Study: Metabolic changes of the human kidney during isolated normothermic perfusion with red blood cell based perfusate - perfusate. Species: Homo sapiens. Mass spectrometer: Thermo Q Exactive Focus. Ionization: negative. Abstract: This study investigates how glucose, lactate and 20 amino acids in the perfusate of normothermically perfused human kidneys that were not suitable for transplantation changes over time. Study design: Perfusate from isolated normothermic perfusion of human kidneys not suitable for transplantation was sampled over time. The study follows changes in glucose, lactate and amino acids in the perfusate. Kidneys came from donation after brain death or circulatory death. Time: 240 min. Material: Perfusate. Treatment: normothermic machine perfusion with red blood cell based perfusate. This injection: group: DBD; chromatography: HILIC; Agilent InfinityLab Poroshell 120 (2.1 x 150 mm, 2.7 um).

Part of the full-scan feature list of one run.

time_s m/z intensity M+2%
82 213.124 7.2e4 -
84 169.050 1.2e5 -
84 196.912 2.9e4 -
84 193.087 8.6e4 -
84 259.136 4.1e4 -
85 331.263 1.2e5 -
85 396.348 2.3e5 -
85 189.139 1.1e5 -
85 230.012 6.1e4 -
85 299.201 2.9e4 -
85 329.248 1.0e5 -
85 146.024 8.1e4 -
85 298.156 2.9e4 -
86 226.061 1.8e5 -
86 211.046 8.7e4 -
86 270.088 5.8e4 -
86 167.044 4.5e4 -
86 141.067 3.9e4 -
86 160.061 2.9e4 -
86 305.248 1.9e5 -
86 417.321 1.1e5 -
86 150.002 4.7e4 -
86 230.869 3.5e4 -
87 171.831 4.8e4 -
87 381.373 4.0e4 -
87 139.016 2.9e4 -
87 225.069 1.2e5 -
87 285.028 3.3e4 -
88 116.071 3.9e4 -
88 232.059 3.4e4 -
88 337.311 4.6e4 -
88 344.244 3.8e4 -
88 121.944 3.7e4 -
88 110.044 2.9e4 -
88 311.295 2.5e5 -
88 377.236 2.3e5 -
88 246.075 1.0e5 -
88 343.266 8.4e4 -
88 301.217 8.3e4 -
88 363.251 6.5e4 -
88 339.326 4.4e4 -
88 567.534 3.9e4 -
89 232.000 1.7e5 -
89 286.202 1.6e5 -
89 267.232 1.5e5 -
89 96.986 9.0e4 -
89 169.834 8.2e4 -
89 411.384 6.2e4 -
89 197.030 5.7e4 -
89 447.296 4.7e4 -
89 305.175 4.2e4 -
89 306.251 3.9e4 -
89 147.056 3.8e4 -
89 388.155 3.2e4 -
89 130.957 2.8e4 -
89 307.264 1.7e5 -
89 212.002 1.4e5 -
89 119.061 9.9e4 -
89 125.061 9.5e4 -
89 226.181 9.4e4 -
89 242.038 7.0e4 -
89 295.264 6.9e4 -
89 375.220 6.1e4 -
89 450.093 6.1e4 -
89 231.943 5.4e4 -
89 598.129 5.2e4 -
89 367.357 5.0e4 -
89 161.072 4.3e4 -
89 117.919 3.6e4 -
89 315.057 2.5e5 84
89 329.269 1.6e5 -
89 318.228 1.6e5 -
89 145.077 1.4e5 -
89 232.992 1.0e5 -
89 100.933 1.0e5 -
89 239.023 9.3e4 -
89 537.488 9.0e4 -
89 454.051 6.9e4 -
89 180.878 6.6e4 -
89 355.158 6.6e4 -
89 137.072 6.6e4 -
89 235.120 6.6e4 -
89 131.061 6.5e4 -
89 319.152 6.4e4 -
89 312.299 6.2e4 -
89 565.520 5.1e4 -
89 140.009 4.9e4 -
89 376.073 4.8e4 -
89 150.009 4.5e4 -
89 383.189 4.2e4 -
89 191.107 4.1e4 -
89 218.876 4.0e4 -
89 200.859 3.5e4 -
90 301.238 2.2e5 -
90 298.046 2.2e5 -
90 301.022 1.9e5 -
90 445.084 1.8e5 -
90 205.087 1.8e5 -
90 380.032 1.7e5 -
90 337.236 1.7e5 -
